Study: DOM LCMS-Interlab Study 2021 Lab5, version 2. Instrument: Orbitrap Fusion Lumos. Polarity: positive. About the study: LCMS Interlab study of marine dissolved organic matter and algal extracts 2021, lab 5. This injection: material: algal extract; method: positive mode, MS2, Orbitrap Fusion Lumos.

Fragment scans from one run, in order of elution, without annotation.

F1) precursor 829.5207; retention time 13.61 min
m/z (Th): 497.3088; 537.3036; 793.5442; 829.5210
Relative: 202; 75; 1000; 783

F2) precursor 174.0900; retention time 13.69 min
m/z (Th): 65.0258; 92.0367; 106.0524; 132.0555; 133.0633; 147.0790; 174.0900
Relative: 145; 1000; 135; 104; 734; 75; 586

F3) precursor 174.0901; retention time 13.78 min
m/z (Th): 65.0258; 92.0367; 106.0524; 132.0555; 133.0634; 147.0790; 174.0900
Relative: 137; 1000; 132; 105; 750; 79; 672

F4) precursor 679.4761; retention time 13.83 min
m/z (Th): 116.8665; 162.1755; 230.9638; 242.0754; 254.1554; 313.2740; 367.2091; 367.2452; 391.0300; 423.2357; 423.2728; 436.2839; 524.2936; 562.9214; 643.4545; 679.4700
Relative: 23; 19; 22; 18; 18; 38; 237; 130; 25; 39; 35; 42; 25; 23; 41; 1000

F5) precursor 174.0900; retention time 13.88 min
m/z (Th): 65.0258; 92.0367; 106.0524; 132.0555; 133.0633; 147.0789; 174.0899
Relative: 153; 1000; 137; 112; 767; 75; 564

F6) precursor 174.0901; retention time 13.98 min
m/z (Th): 65.0258; 92.0367; 106.0524; 132.0555; 133.0634; 147.0790; 174.0900
Relative: 142; 1000; 126; 113; 658; 66; 513

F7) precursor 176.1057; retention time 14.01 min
m/z (Th): 77.9144; 84.9270; 125.9536; 127.9794; 135.0437; 135.0664; 136.0744; 152.9644; 161.0945; 176.1070
Relative: 356; 383; 418; 300; 625; 764; 764; 567; 594; 1000

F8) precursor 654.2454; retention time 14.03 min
m/z (Th): 200.9691; 208.9951; 235.0111; 264.9305; 272.9568; 275.0060; 300.9518; 313.2734; 314.9676; 318.9610; 323.9677; 338.9678; 356.9783; 374.9888; 387.2039; 392.9993; 416.0151; 553.1960; 595.2076; 613.2184; 631.2282; 654.2449
Relative: 96; 65; 82; 47; 92; 49; 129; 592; 283; 47; 61; 120; 86; 848; 63; 193; 238; 108; 183; 1000; 128; 338

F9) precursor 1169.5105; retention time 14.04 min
m/z (Th): 272.9569; 300.9519; 313.2733; 314.2764; 314.9671; 338.9680; 356.9782; 371.9808; 372.9875; 373.9898; 374.9885; 387.2042; 392.9999; 553.1976; 595.2076; 611.2172; 612.2208; 613.1339; 613.2184; 631.2283; 654.2465; 1151.5057
Relative: 47; 78; 336; 72; 119; 58; 48; 46; 125; 54; 453; 39; 72; 40; 94; 162; 148; 36; 1000; 130; 37; 49

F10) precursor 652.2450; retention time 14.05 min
m/z (Th): 198.9686; 230.9949; 233.0104; 262.9305; 270.9566; 273.0053; 280.9413; 298.9516; 312.9672; 313.2735; 329.1772; 336.9673; 347.1880; 354.9779; 371.9805; 372.9886; 385.2034; 551.1971; 593.2073; 611.2180; 652.2443
Relative: 144; 58; 56; 144; 55; 36; 74; 190; 77; 660; 116; 127; 32; 95; 33; 655; 133; 31; 134; 1000; 53

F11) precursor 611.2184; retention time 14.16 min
m/z (Th): 198.9685; 262.9303; 280.9410; 298.9517; 313.2737; 329.1778; 336.8024; 336.9677; 347.1873; 355.0709; 356.0703; 371.9812; 372.9874; 385.2047; 442.7396; 454.6844; 470.6785; 498.6733; 541.6537; 570.6577; 588.6743; 611.2186
Relative: 253; 114; 149; 307; 1000; 192; 155; 143; 102; 153; 254; 243; 511; 171; 114; 147; 190; 611; 144; 847; 115; 735

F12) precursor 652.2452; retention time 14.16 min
m/z (Th): 198.9685; 218.9947; 230.9946; 233.0102; 262.9303; 270.9565; 273.0051; 280.9409; 298.9514; 311.1661; 312.9670; 313.2733; 329.1770; 336.9672; 354.9775; 372.9882; 385.2030; 397.2033; 453.7293; 593.2067; 611.2172; 652.2435
Relative: 140; 31; 53; 40; 118; 60; 40; 71; 150; 35; 71; 611; 108; 108; 79; 586; 117; 30; 31; 85; 1000; 45
